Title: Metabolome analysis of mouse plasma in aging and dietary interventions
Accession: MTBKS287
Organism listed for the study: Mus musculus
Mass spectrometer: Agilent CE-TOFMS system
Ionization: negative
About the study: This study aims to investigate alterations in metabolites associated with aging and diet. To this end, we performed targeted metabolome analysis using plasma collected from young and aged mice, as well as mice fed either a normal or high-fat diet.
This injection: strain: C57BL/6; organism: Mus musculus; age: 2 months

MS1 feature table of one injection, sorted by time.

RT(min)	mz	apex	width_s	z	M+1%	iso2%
18.59	92.131	8.3e3	25	-	-	-
18.59	60.166	6.9e3	7	-	-	-
18.59	92.218	3.7e3	5	-	-	-
18.59	118.577	1.9e3	6	-	-	-
18.59	89.024	1.6e3	14	-	-	-
18.60	120.281	5.6e3	4	-	-	-
18.60	61.208	2.4e3	6	-	-	-
18.60	118.299	2.1e3	5	-	-	-
18.62	120.383	4.8e3	5	-	-	-
18.62	682.023	1.8e3	35	-	-	-
18.63	134.043	2.5e3	61	-	-	-
18.64	92.190	4.0e3	16	-	-	-
18.64	134.047	2.1e3	11	-	-	-
18.65	61.454	2.0e3	5	-	-	-
18.65	106.025	1.7e3	7	-	-	-
18.65	61.911	1.4e3	9	-	-	-
18.65	62.085	1.4e3	9	-	-	-
18.67	61.089	3.4e3	7	-	-	-
18.68	60.147	7.9e3	7	-	-	-
18.68	61.108	2.9e3	6	-	-	-
18.68	61.386	2.0e3	5	-	-	-
18.68	118.502	2.0e3	6	-	-	-
18.68	61.728	1.5e3	5	-	-	-
18.68	121.881	1.4e3	6	-	-	-
18.69	58.820	4.3e3	14	-	-	-
18.69	121.528	1.8e3	4	-	-	-
18.70	60.419	4.6e3	6	-	-	-
18.70	121.182	2.6e3	8	-	-	-
18.72	194.984	1.6e3	19	-	-	-
18.72	62.112	1.3e3	9	-	-	-
18.73	120.370	4.8e3	3	-	-	-
18.73	92.285	2.8e3	5	-	-	-
18.76	60.184	7.0e3	21	-	-	-
18.78	123.990	2.1e3	21	-	-	-
18.78	96.973	1.7e3	150	-	-	-
18.79	62.028	2.5e3	5	-	-	-
18.79	144.996	1.6e3	71	-	-	-
18.79	121.971	1.3e3	3	-	-	-
18.80	60.690	3.2e3	7	-	-	-
18.80	77.021	2.1e3	7	-	-	-
18.80	118.527	1.9e3	8	-	-	-
18.81	118.299	2.1e3	6	-	-	-
18.81	61.463	1.9e3	13	-	-	-
18.83	60.166	7.0e3	25	-	-	-
18.83	58.554	3.3e3	4	-	-	-
18.83	61.240	2.3e3	3	-	-	-
18.84	120.389	4.8e3	6	-	-	-
18.86	121.676	1.6e3	7	-	-	-
18.86	152.059	1.5e3	44	-	-	-
18.87	92.145	8.6e3	5	-	-	-
18.87	120.210	6.7e3	9	-	-	-
18.87	120.747	3.1e3	4	-	-	-
18.87	120.779	3.0e3	3	-	-	-
18.87	118.704	1.9e3	11	-	-	-
18.88	62.026	2.4e3	6	-	-	-
18.88	96.969	1.6e3	7	-	-	-
18.89	124.040	1.6e3	12	-	-	-
18.89	61.947	1.4e3	5	-	-	-
18.90	134.043	2.5e3	8	-	-	-
18.90	118.882	1.6e3	4	-	-	-
18.91	58.918	4.2e3	5	-	-	-
18.91	118.926	1.9e3	4	-	-	-
18.91	73.030	1.5e3	102	-	-	-
18.92	59.895	8.5e3	7	-	-	-
18.92	118.698	1.7e3	3	-	-	-
18.92	61.637	1.7e3	5	-	-	-
18.93	92.133	8.6e3	5	-	-	-
18.93	123.993	2.0e3	13	-	-	-
18.94	120.173	7.8e3	10	-	-	-
18.94	118.742	1.7e3	5	-	-	-
18.94	92.559	1.6e3	5	-	-	-
18.96	120.485	4.3e3	6	-	-	-
18.97	118.135	2.1e3	8	-	-	-
18.98	60.229	6.3e3	5	-	-	-
18.98	60.319	5.5e3	5	-	-	-
18.98	61.299	2.2e3	14	-	-	-
18.98	696.034	1.5e3	27	-	-	-
19.00	121.772	1.5e3	5	-	-	-
19.00	61.810	1.5e3	9	-	-	-
19.01	61.518	1.8e3	6	-	-	-
19.01	194.988	1.7e3	9	-	-	-
19.02	134.047	2.1e3	10	-	-	-
19.02	106.025	1.8e3	15	-	-	-
19.03	60.581	3.8e3	7	-	-	-
19.03	682.022	1.8e3	20	-	-	-
19.04	61.327	2.1e3	5	-	-	-
19.04	118.425	2.0e3	9	-	-	-
19.04	61.719	1.6e3	7	-	-	-
19.07	60.184	7.1e3	18	-	-	-
19.07	58.749	4.3e3	7	-	-	-
19.07	61.213	2.3e3	4	-	-	-
19.07	194.984	1.6e3	5	-	-	-
19.08	118.603	1.9e3	7	-	-	-
19.08	121.611	1.9e3	9	-	-	-
19.09	120.459	4.5e3	5	-	-	-
19.09	92.246	3.3e3	4	-	-	-
19.09	92.458	2.0e3	5	-	-	-
19.10	120.173	7.5e3	8	-	-	-
19.10	60.220	6.2e3	6	-	-	-
19.10	89.027	1.5e3	11	-	-	-
19.11	77.997	3.1e3	22	-	-	-
19.11	60.776	2.9e3	3	-	-	-
19.11	60.813	2.8e3	7	-	-	-
19.11	121.829	1.4e3	4	-	-	-
19.12	92.269	3.1e3	8	-	-	-
19.12	118.933	1.8e3	8	-	-	-
19.13	118.400	2.1e3	5	-	-	-
19.13	121.874	1.4e3	3	-	-	-
19.14	61.262	2.5e3	11	-	-	-
19.14	118.211	2.0e3	5	-	-	-
19.17	118.970	1.7e3	6	-	-	-
19.17	61.764	1.5e3	6	-	-	-
19.18	61.153	2.5e3	3	-	-	-
19.18	118.273	2.2e3	5	-	-	-
19.19	89.024	1.3e3	6	-	-	-
19.20	61.281	2.2e3	4	-	-	-
19.20	106.021	1.8e3	17	-	-	-
19.20	118.679	1.8e3	5	-	-	-
19.20	121.714	1.5e3	7	-	-	-
19.21	60.148	7.6e3	10	-	-	-
19.21	58.883	4.0e3	7	-	-	-
19.21	61.172	2.4e3	5	-	-	-
19.22	60.935	2.5e3	4	-	-	-
19.23	120.280	5.9e3	6	-	-	-
19.23	60.586	3.7e3	6	-	-	-
19.23	123.993	1.9e3	6	-	-	-
19.25	61.774	1.5e3	6	-	-	-
19.27	60.464	4.3e3	4	-	-	-
19.27	120.517	4.0e3	5	-	-	-
19.27	120.894	2.6e3	8	-	-	-
19.27	194.989	1.4e3	4	-	-	-
19.28	60.437	4.3e3	5	-	-	-
19.28	60.555	3.7e3	9	-	-	-
19.28	60.872	2.8e3	4	-	-	-
19.29	152.063	1.4e3	6	-	-	-
19.30	60.229	6.4e3	4	-	-	-
19.30	92.313	2.6e3	8	-	-	-
19.30	121.317	2.2e3	8	-	-	-
19.31	124.040	1.5e3	5	-	-	-
19.31	61.801	1.5e3	7	-	-	-
19.32	61.090	2.9e3	10	-	-	-
19.35	120.173	8.1e3	6	-	-	-
19.35	60.518	4.0e3	5	-	-	-
19.35	121.733	1.5e3	3	-	-	-
19.37	118.261	2.0e3	4	-	-	-
19.38	119.988	6.7e3	9	-	-	-
19.38	92.565	1.4e3	7	-	-	-
19.39	121.688	1.6e3	6	-	-	-
19.39	144.991	1.5e3	9	-	-	-
19.40	58.736	4.2e3	7	-	-	-
19.40	61.778	1.5e3	7	-	-	-
19.41	92.162	4.5e3	5	-	-	-
19.41	58.758	4.0e3	5	-	-	-
19.41	118.084	2.0e3	5	-	-	-
19.42	62.030	2.3e3	12	-	-	-
19.42	61.445	1.8e3	6	-	-	-
19.43	61.208	2.3e3	4	-	-	-
19.43	92.447	1.9e3	5	-	-	-
19.43	194.988	1.6e3	13	-	-	-
19.46	121.355	2.1e3	5	-	-	-
19.47	77.022	1.6e3	17	-	-	-
19.48	122.202	1.3e3	7	-	-	-
19.49	121.291	2.1e3	3	-	-	-
19.49	123.993	1.8e3	21	-	-	-
19.49	144.995	1.3e3	7	-	-	-
19.49	696.033	1.3e3	10	-	-	-
19.50	61.335	2.0e3	6	-	-	-
19.50	118.780	1.9e3	7	-	-	-
19.50	61.527	1.8e3	8	-	-	-
19.51	682.024	1.9e3	26	-	-	-
19.52	60.369	5.0e3	5	-	-	-
19.52	92.224	3.4e3	5	-	-	-
19.52	61.244	2.3e3	5	-	-	-
19.53	120.932	2.6e3	8	-	-	-
19.55	61.673	1.6e3	11	-	-	-
19.56	121.188	2.6e3	5	-	-	-
19.57	120.281	5.8e3	7	-	-	-
19.57	60.894	2.8e3	5	-	-	-
19.57	134.047	2.4e3	7	-	-	-
19.58	118.933	1.9e3	9	-	-	-
19.59	60.799	2.9e3	9	-	-	-
19.59	75.980	2.3e3	57	-	-	-
19.59	286.059	2.1e3	16	-	-	-
19.60	58.580	3.4e3	8	-	-	-
19.61	58.449	1.4e3	4	-	-	-
19.62	61.090	3.2e3	7	-	-	-
19.62	121.573	1.9e3	7	-	-	-
19.62	144.995	1.4e3	8	-	-	-
19.63	58.633	3.7e3	5	-	-	-
19.65	92.369	2.3e3	11	-	-	-
19.65	61.272	2.2e3	4	-	-	-
19.67	60.166	7.2e3	19	-	-	-
19.67	120.638	3.6e3	5	-	-	-
19.67	134.047	2.0e3	5	-	-	-
19.67	118.173	2.0e3	7	-	-	-
19.67	106.025	1.8e3	20	-	-	-
19.69	118.451	2.1e3	3	-	-	-
19.69	121.380	2.1e3	7	-	-	-
19.69	61.340	2.1e3	5	-	-	-
19.70	194.989	1.6e3	16	-	-	-
19.72	92.291	2.8e3	3	-	-	-
19.72	194.983	1.7e3	5	-	-	-
19.73	58.713	4.4e3	5	-	-	-
19.73	92.190	4.1e3	7	-	-	-
19.73	120.817	2.9e3	7	-	-	-
19.73	92.336	2.7e3	7	-	-	-
19.73	122.042	2.6e3	7	-	-	-
19.73	121.316	2.2e3	8	-	-	-
19.75	61.436	1.9e3	5	-	-	-
19.76	62.028	2.4e3	13	-	-	-
19.76	682.021	1.9e3	6	-	-	-
19.77	59.931	8.1e3	9	-	-	-
19.77	121.984	1.4e3	11	-	-	-
19.78	59.904	8.6e3	5	-	-	-
19.78	120.740	3.3e3	5	-	-	-
19.79	60.532	4.0e3	9	-	-	-
19.79	120.932	2.6e3	5	-	-	-
19.79	61.851	1.5e3	9	-	-	-
19.79	92.570	1.4e3	5	-	-	-
19.80	60.206	6.5e3	7	-	-	-
19.81	60.835	2.8e3	5	-	-	-
19.82	92.436	2.0e3	5	-	-	-
19.82	61.883	1.4e3	5	-	-	-
19.84	120.172	7.8e3	7	-	-	-
19.84	118.324	2.1e3	5	-	-	-
19.85	60.718	3.2e3	8	-	-	-
19.86	77.997	3.4e3	152	-	-	-
19.87	61.527	1.9e3	9	-	-	-
19.89	118.122	2.1e3	10	-	-	-
19.90	120.791	3.1e3	5	-	-	-
19.91	60.487	4.2e3	6	-	-	-
19.92	121.881	1.4e3	5	-	-	-
19.94	120.907	2.8e3	7	-	-	-
19.94	118.463	2.0e3	7	-	-	-
19.94	124.035	1.6e3	5	-	-	-
19.95	121.759	1.6e3	8	-	-	-
19.95	250.091	1.6e3	18	-	-	-
19.98	696.031	1.3e3	28	-	-	-
19.99	60.586	3.6e3	7	-	-	-
19.99	62.026	2.6e3	15	-	-	-
19.99	152.059	1.5e3	33	-	-	-
20.00	59.891	8.5e3	5	-	-	-
20.00	120.562	3.8e3	6	-	-	-
20.00	120.677	3.3e3	5	-	-	-
20.00	134.043	2.2e3	5	-	-	-
20.01	682.027	1.8e3	21	-	-	-
20.02	118.964	1.8e3	14	-	-	-
20.02	92.554	1.5e3	4	-	-	-
20.02	144.996	1.5e3	17	-	-	-
20.04	60.166	7.0e3	13	-	-	-
20.04	60.238	6.0e3	8	-	-	-
20.04	117.946	1.5e3	9	-	-	-
20.05	120.172	7.8e3	9	-	-	-
20.05	58.695	4.3e3	7	-	-	-
20.05	60.754	3.1e3	7	-	-	-
20.05	60.804	2.9e3	11	-	-	-
20.06	120.203	7.5e3	9	-	-	-
20.07	60.365	4.8e3	7	-	-	-
20.07	92.291	2.8e3	5	-	-	-
20.07	121.701	1.6e3	6	-	-	-
20.08	92.515	1.8e3	9	-	-	-
20.09	106.025	1.8e3	17	-	-	-
20.10	61.135	2.7e3	6	-	-	-
20.10	77.023	1.3e3	23	-	-	-
20.11	60.211	6.3e3	7	-	-	-
20.12	59.954	7.6e3	6	-	-	-
20.12	58.972	4.4e3	5	-	-	-
20.12	120.983	2.6e3	9	-	-	-
20.14	121.348	2.1e3	5	-	-	-
20.15	118.261	2.1e3	5	-	-	-
20.17	92.481	1.7e3	4	-	-	-
20.18	60.184	7.0e3	38	-	-	-
20.18	60.686	3.4e3	5	-	-	-
20.18	118.172	2.0e3	5	-	-	-
20.18	121.688	1.5e3	6	-	-	-
20.19	60.392	4.6e3	5	-	-	-
20.19	61.117	2.8e3	8	-	-	-
20.19	61.226	2.3e3	7	-	-	-
20.20	120.172	7.8e3	8	-	-	-
20.20	120.293	5.6e3	7	-	-	-
20.20	60.849	2.7e3	8	-	-	-
20.21	60.202	6.8e3	6	-	-	-
20.21	120.817	2.9e3	5	-	-	-
20.21	121.804	1.4e3	5	-	-	-
20.22	120.210	7.2e3	5	-	-	-
20.22	60.324	5.4e3	5	-	-	-
20.22	123.992	2.1e3	19	-	-	-
20.24	58.660	4.0e3	9	-	-	-
20.24	61.491	1.8e3	6	-	-	-
20.26	120.868	2.7e3	4	-	-	-
20.26	118.970	1.9e3	11	-	-	-
20.26	194.989	1.5e3	13	-	-	-
20.26	117.945	1.4e3	4	-	-	-
20.27	121.252	2.3e3	6	-	-	-
20.29	92.313	2.6e3	9	-	-	-
20.30	121.355	2.0e3	5	-	-	-
20.31	121.329	2.1e3	5	-	-	-
20.33	681.036	2.6e3	713	-	-	-
20.33	61.217	2.3e3	5	-	-	-
20.33	152.058	1.5e3	11	-	-	-
20.34	59.932	7.8e3	6	-	-	-
20.34	120.479	4.4e3	10	-	-	-
20.34	121.727	1.5e3	5	-	-	-
20.35	120.173	7.6e3	3	-	-	-
20.35	118.932	1.8e3	8	-	-	-
20.36	60.360	4.8e3	8	-	-	-
20.36	60.663	3.2e3	4	-	-	-
20.36	61.591	1.9e3	8	-	-	-
20.37	121.175	2.5e3	6	-	-	-
20.38	60.577	3.6e3	7	-	-	-
20.38	121.463	1.9e3	3	-	-	-
20.38	61.563	1.7e3	8	-	-	-
20.38	121.894	1.4e3	6	-	-	-
20.39	60.554	3.7e3	7	-	-	-
20.39	61.829	1.5e3	4	-	-	-
20.39	61.664	1.5e3	5	-	-	-
20.40	94.995	1.5e3	10	-	-	-
20.41	58.941	4.8e3	6	-	-	-
20.41	152.059	1.4e3	24	-	-	-
20.41	696.028	1.4e3	29	-	-	-
20.43	60.799	3.1e3	7	-	-	-
20.43	194.984	1.6e3	8	-	-	-
20.44	61.226	2.4e3	3	-	-	-
20.44	75.983	1.9e3	4	-	-	-
20.44	61.490	1.8e3	3	-	-	-
20.45	60.166	6.9e3	7	-	-	-
20.46	61.089	3.3e3	11	-	-	-
20.46	199.169	3.1e3	11	-	-	-
20.46	134.043	2.5e3	19	-	-	-
20.46	682.026	1.9e3	49	-	-	-
20.47	121.143	2.9e3	8	-	-	-
20.47	106.025	2.0e3	19	-	-	-
20.47	144.996	1.5e3	33	-	-	-
20.48	61.126	2.6e3	8	-	-	-
20.48	118.426	2.1e3	7	-	-	-
20.48	92.430	2.0e3	6	-	-	-
20.48	118.691	1.8e3	7	-	-	-
20.48	92.536	1.6e3	8	-	-	-
20.49	194.988	1.8e3	19	-	-	-
20.49	77.023	1.4e3	17	-	-	-
20.50	106.021	1.8e3	5	-	-	-
20.51	122.036	2.6e3	3	-	-	-
20.51	118.615	1.9e3	5	-	-	-
20.51	61.522	1.7e3	4	-	-	-
20.53	60.233	6.4e3	6	-	-	-
20.53	120.971	2.6e3	7	-	-	-
20.55	61.390	2.1e3	6	-	-	-
20.56	124.034	1.9e3	9	-	-	-
20.56	118.590	1.8e3	9	-	-	-
20.56	61.920	1.4e3	5	-	-	-
20.59	60.926	2.6e3	5	-	-	-
20.59	75.980	1.8e3	19	-	-	-
20.59	106.025	1.7e3	11	-	-	-
20.60	60.500	4.2e3	3	-	-	-
20.61	92.130	8.3e3	5	-	-	-
20.61	60.184	6.8e3	7	-	-	-
20.61	61.545	1.7e3	7	-	-	-
20.63	342.086	2.0e3	17	-	-	-
20.63	91.036	1.6e3	12	-	-	-
20.63	61.710	1.5e3	5	-	-	-
20.64	60.166	7.3e3	9	-	-	-
20.64	61.089	3.2e3	4	-	-	-
20.64	61.938	1.4e3	13	-	-	-
20.65	134.044	2.4e3	5	-	-	-
20.65	61.399	1.9e3	5	-	-	-
20.66	118.400	2.0e3	8	-	-	-
20.68	120.421	4.4e3	4	-	-	-
20.69	60.908	2.6e3	13	-	-	-
20.70	118.350	2.1e3	18	-	-	-
20.71	60.446	4.6e3	4	-	-	-
20.71	61.263	2.1e3	5	-	-	-
20.71	118.324	2.0e3	5	-	-	-
20.73	118.299	2.1e3	5	-	-	-
20.73	118.755	1.9e3	4	-	-	-
20.73	118.641	1.8e3	5	-	-	-
20.74	120.172	7.7e3	7	-	-	-
20.74	92.291	2.7e3	4	-	-	-
20.75	58.802	4.2e3	3	-	-	-
20.76	61.162	2.5e3	8	-	-	-
20.76	61.327	2.1e3	3	-	-	-
20.76	118.602	2.0e3	8	-	-	-
20.76	118.565	1.9e3	5	-	-	-
20.76	121.458	1.9e3	5	-	-	-
20.77	106.021	1.8e3	9	-	-	-
20.78	121.984	1.5e3	5	-	-	-
20.78	62.121	1.4e3	7	-	-	-
20.79	62.067	1.4e3	5	-	-	-
20.80	144.991	1.4e3	5	-	-	-
20.81	58.767	4.3e3	5	-	-	-
20.81	307.118	3.6e3	19	-	-	-
20.81	60.736	3.2e3	4	-	-	-
20.81	118.799	1.8e3	8	-	-	-
20.83	120.638	3.6e3	4	-	-	-
20.83	118.381	2.1e3	6	-	-	-
20.83	61.577	1.8e3	7	-	-	-
20.83	194.989	1.6e3	3	-	-	-
20.84	120.190	7.5e3	3	-	-	-
20.84	120.243	5.9e3	5	-	-	-
20.84	120.952	2.5e3	4	-	-	-
20.84	62.117	1.4e3	3	-	-	-
